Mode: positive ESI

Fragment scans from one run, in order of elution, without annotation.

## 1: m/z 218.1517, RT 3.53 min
85.0282:100
86.0323:6
87.0305:6
88.9694:9
114.9834:8
130.9776:12
132.9560:6
132.9790:6
132.9947:9
135.9479:9
136.9544:13
147.0119:6
148.9889:14
153.9540:16
154.9623:6
158.9736:19
159.0647:16
162.9677:10
176.9808:24
176.9961:18
194.9980:9
207.9919:6

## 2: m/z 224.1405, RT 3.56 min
79.0588:17
81.0338:7
84.0770:9
84.9608:13
91.0532:32
91.0601:16
93.0703:58
93.0787:8
107.0687:8
107.9051:9
119.0828:11
121.0637:13
122.9781:8
141.9975:7
149.0327:8
165.0534:100
165.0704:20
165.0843:16
166.0554:19
168.9209:8
180.1457:6
220.1140:9

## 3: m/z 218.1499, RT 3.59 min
85.0280:100
86.9520:8
100.9725:13
108.9604:10
112.0354:8
114.9842:21
125.9531:10
130.9956:14
132.9937:26
136.9529:21
148.9869:15
153.9578:9
157.0349:8
158.9714:23
159.1019:8
159.9703:9
162.9714:19
167.0143:11
175.0214:9
175.9583:8
176.9806:21
194.9958:22

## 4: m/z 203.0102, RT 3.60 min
84.0981:17
84.9594:15
86.0607:17
88.9677:17
103.0551:16
107.9528:22
114.9825:31
116.9653:43
118.9415:100
129.1010:20
131.9905:24
132.9790:17
136.9541:78
146.9766:22
154.9643:29
155.0233:16
156.8412:15
159.1213:20
159.9707:20
179.0244:29
180.9788:17
181.9728:15

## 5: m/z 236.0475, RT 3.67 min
89.9391:11
91.0532:15
102.9883:14
105.0758:11
106.0620:15
106.9927:35
118.9408:14
125.0008:70
125.0236:12
131.0460:11
131.9536:11
132.9953:18
135.9469:13
153.9559:12
175.0255:13
176.9845:100
190.9650:16
193.0376:21
193.9424:11
197.9990:17
200.0333:11
217.1579:11

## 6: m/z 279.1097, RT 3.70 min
90.9488:16
118.9444:30
132.9896:12
135.9463:33
136.9528:26
136.9594:18
148.9907:26
149.0247:77
153.9563:35
158.9744:23
176.9839:100
177.9888:39
179.0010:41
194.9969:41
199.9987:12
201.0491:26
203.0043:19
205.0158:19
219.0587:33
236.0473:16
238.0511:31
279.1068:29

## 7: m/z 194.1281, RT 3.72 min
84.0806:17
86.0991:6
89.0341:10
97.0126:10
99.0252:6
106.9911:8
107.0489:42
119.0360:11
133.0655:8
135.0460:100
135.0548:38
135.9451:9
135.9719:6
136.0594:15
136.0712:15
137.0630:7
138.0685:8
144.0884:7
149.0084:7
152.9887:7
164.9809:6
188.9249:8

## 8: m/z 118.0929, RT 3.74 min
85.1048:53
115.9844:100

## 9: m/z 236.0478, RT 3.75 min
97.0080:17
99.0801:18
101.0232:18
106.9908:32
117.9579:22
125.0014:21
130.0141:20
130.0595:21
132.9923:31
135.9737:23
148.0235:35
152.9985:33
153.0133:19
153.9540:20
153.9806:19
161.9848:38
162.9703:50
175.0198:52
176.9851:100
182.0843:18
197.0159:19
221.9484:21

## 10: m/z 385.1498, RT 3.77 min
88.0243:10
90.0364:6
98.0603:6
119.0410:7
134.0281:46
136.0629:100
137.0451:5
137.0594:6
140.0723:5
150.0379:6
161.0174:5
164.0815:6
171.0625:6
176.9792:8
226.9872:6
229.0121:5
246.0959:14
281.9901:6
295.0003:5
307.8901:5
347.8621:5
382.8119:8

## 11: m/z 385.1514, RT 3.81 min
86.0522:4
88.0210:15
88.0345:4
90.0234:5
118.0693:4
134.0257:56
134.0473:7
136.0298:7
136.0623:100
137.0557:7
148.0755:5
184.0915:4
202.0998:4
214.0538:4
232.1409:5
236.0123:4
242.0498:4
246.0963:4
250.0719:21
282.9059:4
331.9788:4
342.2573:4

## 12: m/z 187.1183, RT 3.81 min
79.0507:15
81.0701:40
90.9480:19
104.9770:16
109.0641:76
110.0657:16
114.8529:16
116.9724:16
121.9515:14
127.0740:29
131.9729:14
137.0504:16
141.0578:23
144.9552:17
145.9688:16
149.9667:17
150.9600:17
161.9901:16
169.0986:100
172.1394:18
173.9739:15
179.8952:21

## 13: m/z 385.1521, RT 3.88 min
88.0227:33
95.0623:5
134.0264:77
134.0482:7
136.0620:100
136.0898:4
137.0524:8
148.0513:5
156.0447:6
186.9731:5
204.0785:5
207.0349:4
221.0781:4
241.0767:4
242.0117:4
250.0748:15
250.1134:4
252.0637:4
276.1314:4
307.8230:5
331.2373:5
344.8933:5

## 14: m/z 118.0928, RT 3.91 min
92.0463:59
102.0567:100
111.9512:68

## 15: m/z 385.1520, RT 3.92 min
88.0222:39
90.0161:7
102.0366:8
119.0344:8
132.9596:7
134.0269:54
136.0255:7
136.0626:100
137.0612:11
172.0169:6
186.0386:7
214.0694:7
215.9100:7
220.9302:7
222.0739:7
235.9559:7
244.8874:8
253.1156:8
267.9886:6
269.9368:7
312.0055:8
327.8581:7

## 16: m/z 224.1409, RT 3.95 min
90.0393:11
91.0528:38
91.9640:11
93.0684:52
93.0758:13
93.0854:24
95.0459:12
98.9856:11
102.0441:23
105.0570:11
111.0863:11
119.0483:29
121.0679:43
122.0664:11
122.0935:12
149.0289:10
163.9659:11
165.0570:100
165.0728:18
166.0858:12
222.1114:22
224.1436:30

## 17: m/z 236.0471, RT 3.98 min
97.0080:72
114.9825:21
125.0009:69
132.9896:19
133.0655:19
153.0209:21
154.9642:21
164.9907:19
175.0235:24
175.0336:24
175.0842:19
176.9833:100
176.9995:20
179.9670:21
192.9694:23
193.0231:26
193.0327:28
195.0226:19
200.0009:19
210.9786:19
213.0069:27
213.0985:21

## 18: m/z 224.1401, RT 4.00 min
77.0384:7
79.0140:8
80.0570:7
91.0535:37
91.0618:16
93.0696:72
107.0513:16
118.0389:14
119.0527:10
121.0663:47
121.0807:17
123.0749:8
136.0808:8
148.9860:7
163.0359:15
165.0550:100
166.0610:12
178.1235:9
178.9888:9
203.0127:8
206.0767:15
208.8693:8

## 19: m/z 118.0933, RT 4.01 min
76.8880:7
107.0291:10
114.0422:32
118.0913:100

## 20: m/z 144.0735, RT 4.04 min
84.9585:52
95.9045:9
97.9133:6
98.0601:100
99.0603:22
107.9496:10
113.0195:9
118.9375:17
131.9711:19
136.9501:10
141.0124:8

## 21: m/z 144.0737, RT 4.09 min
84.0419:2
98.0593:100
99.0618:11
99.0740:3
120.9763:2
125.0254:2
131.9729:3
132.9737:3
136.9734:3

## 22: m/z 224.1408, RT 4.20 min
77.0385:6
81.0490:6
89.0386:15
91.0543:63
93.0702:44
95.0504:5
97.0096:8
102.0490:5
103.0524:14
105.0445:6
119.0513:11
119.0594:6
121.0648:58
121.0786:11
135.0417:5
144.0682:5
149.0289:8
156.9812:6
163.0400:5
165.0558:100
169.0349:6
214.9887:5

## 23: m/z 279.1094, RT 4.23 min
114.9792:14
132.9971:13
135.9436:23
136.9513:25
136.9665:16
148.9875:14
149.0230:70
153.9534:35
153.9695:13
158.9724:19
176.9857:100
178.0088:13
178.9995:15
183.0317:13
201.0473:19
202.9995:22
203.0215:14
205.0150:24
219.0556:23
219.0760:13
236.0360:41
238.0462:21

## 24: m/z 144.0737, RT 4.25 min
84.0461:3
84.9467:2
90.9466:3
98.0597:100
99.0542:3
99.0629:14
113.9621:2
116.0701:3
117.0684:3
118.0643:3
125.0271:3
136.9483:3

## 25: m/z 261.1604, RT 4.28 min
84.9587:31
86.0970:55
113.9654:34
116.0470:30
118.9418:20
130.0612:19
136.9551:28
145.9632:19
153.9549:31
158.9796:48
159.9666:35
159.9779:19
176.9858:100
184.9815:19
185.0981:21
185.9823:20
186.9950:32
187.0862:32
192.0030:32
196.0094:20
202.9994:34
237.0742:19

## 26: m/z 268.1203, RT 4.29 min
80.9457:6
84.9637:5
92.0228:10
116.9806:5
123.0630:5
124.0397:5
136.0629:100
137.0654:22
139.0343:5
166.9392:5
169.1558:5
179.0052:5
183.0027:6
185.0315:5
187.0799:5
188.9186:7
208.9778:5
213.9955:5
224.9301:5
252.9711:5
254.0923:5
266.1324:5

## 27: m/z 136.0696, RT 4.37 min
90.9554:7
91.0488:7
92.0243:8
93.9536:3
94.0405:22
107.0502:14
108.0817:11
109.0530:19
112.0468:14
119.0364:100
120.0403:5

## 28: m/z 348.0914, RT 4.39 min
85.0272:8
119.0394:5
136.0619:100
136.0821:17
137.0458:11
137.0576:6
137.0684:7
146.0594:5
147.0639:7
158.1033:6
170.1208:7
196.1059:6
213.0122:9
215.0157:6
244.0282:5
248.0333:6
258.1075:6
258.1616:7
266.0575:8
286.1078:7
330.0710:6
348.0934:9

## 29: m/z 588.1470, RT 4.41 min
136.0601:11
223.9843:14
225.9987:17
235.9857:23
248.9959:37
250.0010:21
266.9988:32
268.0087:17
269.1032:16
276.0158:10
276.9781:16
278.0092:15
303.0070:16
340.0361:100
340.0583:20
357.0367:12
380.0524:11
394.0453:28
405.0356:18
416.0834:11
453.0564:37
457.0755:14

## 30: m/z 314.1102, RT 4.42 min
97.0287:31
98.0310:3
119.0350:6
136.0620:100
136.0823:6
137.0468:3
137.0644:6
143.0177:4
148.0624:6
148.0653:4
164.0564:10
165.0579:2
178.0730:7
248.0795:4
250.0954:5
296.0800:11
297.0797:2

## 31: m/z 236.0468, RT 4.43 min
78.9990:22
84.0784:19
97.0096:25
106.9920:66
125.0022:65
128.9863:24
130.9801:43
132.9896:27
134.0793:20
143.0301:25
147.0231:21
159.1174:23
167.0242:25
168.9926:30
175.0215:20
176.9845:100
177.0546:21
181.0757:20
193.0438:23
195.0269:23
202.1020:22
214.0807:20

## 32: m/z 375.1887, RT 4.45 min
120.0487:40
130.0857:42
140.0451:40
143.0740:40
158.0937:38
168.1260:49
171.9730:64
183.0907:62
184.0936:38
185.1044:100
186.1013:45
186.1222:49
194.0917:40
210.1035:42
216.0877:40
228.0448:49
228.0633:40
233.1379:38
271.1177:40
290.9964:38
324.7086:48
330.2212:41

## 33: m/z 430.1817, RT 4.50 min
87.0948:4
116.0124:5
130.0525:4
136.0635:100
137.0540:4
150.9845:4
162.0661:4
192.0879:4
204.0895:4
208.0758:4
234.1042:4
241.0743:5
248.0791:4
264.1134:4
266.1174:5
268.1015:23
276.9993:6
302.9542:5
348.0692:12
371.1609:5
377.3087:5
410.1685:8

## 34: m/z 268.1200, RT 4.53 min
86.0607:4
106.0810:5
110.0320:5
110.0725:8
117.0916:4
119.0356:19
122.1087:5
123.0901:4
134.0864:5
136.0626:100
137.0459:46
137.0580:17
137.0917:5
138.0424:13
139.0866:5
158.0802:5
163.1084:5
199.0776:4
249.1241:7
251.0100:5
266.1249:4
266.1499:4

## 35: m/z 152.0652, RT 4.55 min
70.9740:7
79.0535:18
110.0320:20
128.0452:37
134.0509:21
135.0319:100
136.0344:25
137.9624:20
152.0680:20

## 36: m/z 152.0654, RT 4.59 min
82.0402:6
90.9028:3
96.0080:4
97.0488:5
110.0354:91
113.9295:2
118.9693:5
128.0420:14
128.0502:13
129.9967:6
134.0465:20
134.0616:3
135.0300:100
136.0350:8
138.8376:2

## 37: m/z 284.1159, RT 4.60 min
110.0349:8
135.0304:13
152.0572:100
153.0408:25
153.0598:10

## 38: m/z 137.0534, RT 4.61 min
89.0399:15
89.9406:24
90.9481:16
94.0412:15
95.0414:20
101.0986:8
105.0382:28
110.0344:100
114.0014:7
119.0377:27
121.0740:7
129.9618:14
135.0738:19

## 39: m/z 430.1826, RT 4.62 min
102.0227:6
132.0651:8
135.0524:7
136.0621:100
137.0497:8
137.0618:21
147.0815:8
199.0829:7
202.0977:6
203.0794:9
209.0906:6
230.0463:10
231.1111:7
254.0752:6
258.1272:6
280.0475:6
317.1588:6
342.0874:6
348.0721:8
392.1375:13
410.1541:16
428.0361:14

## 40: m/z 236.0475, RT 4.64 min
105.0695:21
106.9934:17
107.0576:14
110.9976:13
125.0003:21
125.9617:12
129.0593:12
131.0478:16
133.0655:21
136.9662:14
143.1161:12
146.9952:14
148.0755:15
159.0537:12
161.9823:13
162.9785:27
163.0889:16
175.9746:12
176.9850:100
179.9465:15
193.0317:35
213.9821:13

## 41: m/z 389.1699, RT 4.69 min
84.0447:60
84.0518:46
93.0521:43
99.0557:42
103.0550:79
124.0738:39
130.0615:71
137.0863:38
144.0792:43
149.0196:63
152.9774:40
154.0665:70
170.0769:43
185.0668:100
189.0007:42
199.0834:76
243.0776:68
260.0979:52
275.1149:39
287.0303:46
308.0513:40
371.1335:81

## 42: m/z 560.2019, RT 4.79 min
124.0381:14
128.0203:17
152.0568:18
156.0134:100
164.0265:18
179.0481:19
182.0238:28
204.0807:11
210.0156:13
263.0969:11
269.0615:26
289.1297:11
303.0890:16
356.0888:16
356.1018:11
420.1308:11
430.1046:13
431.1278:93
467.1296:15
527.9689:11
542.1562:23
560.2071:22

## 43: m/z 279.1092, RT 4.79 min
84.0454:27
128.0076:9
128.0181:21
132.9923:9
134.9619:8
136.9538:19
142.0614:9
148.9900:12
149.0240:56
153.9583:20
156.0115:39
158.9757:18
173.0605:8
176.9847:100
179.0022:33
182.0251:27
201.0509:13
202.9995:13
203.0241:9
219.0552:31
222.0276:18
238.0513:21

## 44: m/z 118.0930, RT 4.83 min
83.9353:9
87.0020:11
90.9510:8
97.8860:4
103.0534:100
105.0461:7
113.9638:9
115.9465:9
118.0895:96

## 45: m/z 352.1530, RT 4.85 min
112.0136:8
113.0297:7
120.0785:9
141.0163:8
170.0768:10
170.0804:14
170.0844:12
220.0677:15
231.0596:23
233.0760:14
246.0820:6
249.0698:50
250.0731:10
250.1188:42
250.1439:7
260.0824:18
268.1320:6
274.1028:7
290.1284:51
291.1313:16
308.1422:100
309.1394:22

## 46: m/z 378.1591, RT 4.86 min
84.0451:40
120.0792:49
121.0787:64
121.0809:56
130.0494:23
143.0602:85
145.0765:100
146.0812:22
166.0857:47
166.1017:28
186.0671:64
188.0851:32
189.0696:23
221.0895:20
232.0756:71
232.1050:32
233.0799:23
249.0984:43
250.1206:55
291.1527:67
336.1422:24
361.1080:22

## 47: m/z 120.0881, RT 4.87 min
77.0383:3
91.0549:19
92.0602:3
93.0699:10
94.0759:3
102.0464:3
103.0548:100
104.0603:13
118.0683:3
118.0865:5

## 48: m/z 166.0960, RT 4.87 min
91.0543:11
93.0704:4
103.0544:32
104.0575:4
107.0493:3
118.0655:2
120.0815:100
121.0847:15

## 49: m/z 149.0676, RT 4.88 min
77.0385:3
79.0535:5
84.0377:5
84.0574:6
91.0532:11
91.0620:10
93.0802:6
94.0442:7
95.0489:5
95.0564:5
103.0557:100
103.0681:18
104.0570:18
105.0708:15
107.0481:6
107.0560:5
117.0581:4
120.0806:4
121.0218:6
131.0565:4
133.0885:4
147.0448:9

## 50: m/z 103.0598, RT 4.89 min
74.0154:90
77.0385:97
86.0111:46
89.0471:15
95.0489:41
103.0634:100

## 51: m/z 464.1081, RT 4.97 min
97.0290:4
136.0614:10
162.0771:26
162.0884:5
188.0558:12
192.0543:10
206.0646:3
234.0604:4
252.0739:100
252.1107:5
253.0729:11

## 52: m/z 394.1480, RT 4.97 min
84.0423:81
106.0684:47
129.0673:34
130.0501:45
158.0607:51
174.0527:52
174.0750:28
175.0440:55
176.0752:29
186.0491:24
202.0496:61
204.0670:56
220.0589:56
230.0454:35
237.0978:24
247.0670:100
248.0478:24
248.0630:45
265.0842:92
275.1657:22
327.2071:22
358.1077:40

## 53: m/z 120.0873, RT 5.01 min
79.0698:8
80.0502:12
84.0897:8
86.9906:5
91.0529:24
93.0581:9
103.0543:100
103.0652:22
103.8523:4
103.9101:5
104.0602:28
111.9869:11
113.9622:6
113.9703:9
118.0843:64
118.1043:12

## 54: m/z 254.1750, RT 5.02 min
98.0598:8
107.0471:9
125.0697:11
133.0655:4
155.0806:3
156.0543:3
167.1203:11
175.0701:3
175.0903:3
188.9586:3
190.9630:5
193.0857:8
194.0930:9
194.1288:11
194.1373:8
195.1138:100
195.1476:6
196.1170:8
202.0607:4
202.0912:4
237.1266:5
254.1784:7

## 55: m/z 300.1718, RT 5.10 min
84.0434:16
100.0386:27
101.0610:20
110.0561:19
112.0387:14
121.0740:14
124.0772:15
130.0194:15
152.0341:14
154.0855:33
154.0972:29
154.1212:19
171.1132:54
171.1306:16
174.9830:19
202.0934:21
237.1249:100
239.1070:25
247.2456:14
267.0648:14
283.0271:14
283.1299:57

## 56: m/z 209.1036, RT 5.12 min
84.0799:18
87.0492:18
92.0625:18
103.0551:13
104.0615:12
106.0542:12
107.0481:13
135.0453:12
136.0595:13
137.0379:13
146.0639:46
149.0597:100
151.0410:16
155.0462:12
164.0719:36
166.0405:16
172.1013:12
175.0859:22
186.9355:12
193.0986:48
193.1247:12
201.1305:17

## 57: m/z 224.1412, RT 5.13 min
77.0376:25
89.0385:8
91.0559:29
91.0766:7
92.0669:7
93.0693:100
94.0397:7
94.0739:9
103.0551:14
105.0445:7
116.0729:12
119.0461:10
120.0671:8
121.0661:42
122.0699:15
144.0921:8
163.0390:11
165.0555:98
178.0824:20
178.1154:9
209.1040:9
222.1082:13

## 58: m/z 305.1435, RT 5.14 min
81.0449:8
84.0574:9
95.0615:42
111.0896:10
136.0755:9
152.0718:8
159.0847:8
160.0887:11
177.1141:30
200.0789:8
202.9953:10
203.0923:16
217.1086:25
218.0658:9
219.1258:100
226.1058:10
232.0348:14
242.1332:11
249.8981:10
252.0937:15
259.1194:9
263.1163:60

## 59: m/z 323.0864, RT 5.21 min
80.0584:29
83.0695:32
84.0439:100
100.0790:40
108.0499:27
109.0803:24
121.0740:26
130.0526:27
131.0472:23
175.0924:26
209.0056:33
226.8875:49
231.0419:45
232.0407:27
233.0001:27
235.0140:27
243.0408:27
256.1561:23
258.1024:42
259.0934:36
261.1381:60
267.0023:23

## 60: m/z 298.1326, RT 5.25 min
121.0523:3
135.0326:4
149.0469:12
149.0815:2
153.0400:7
154.0432:4
166.0727:100
167.0566:12
167.0770:12
168.0596:3

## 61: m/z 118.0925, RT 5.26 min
103.0542:100
105.0414:95
110.0176:31
113.9720:69
114.0406:93
118.0961:95

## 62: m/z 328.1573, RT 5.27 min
91.0546:8
103.0526:11
105.0806:5
118.0852:5
120.0804:31
130.0693:5
132.0846:13
166.0876:37
167.0935:5
178.0869:13
187.0936:7
202.0854:8
220.0913:5
232.1113:7
246.1143:9
264.1232:37
265.1247:11
282.1342:12
292.1169:57
293.1208:14
310.1287:100
311.1313:11

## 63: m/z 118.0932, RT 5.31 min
82.8826:33
85.9940:23
92.8588:30
105.1340:40
105.9344:100
107.8734:50
107.9497:67
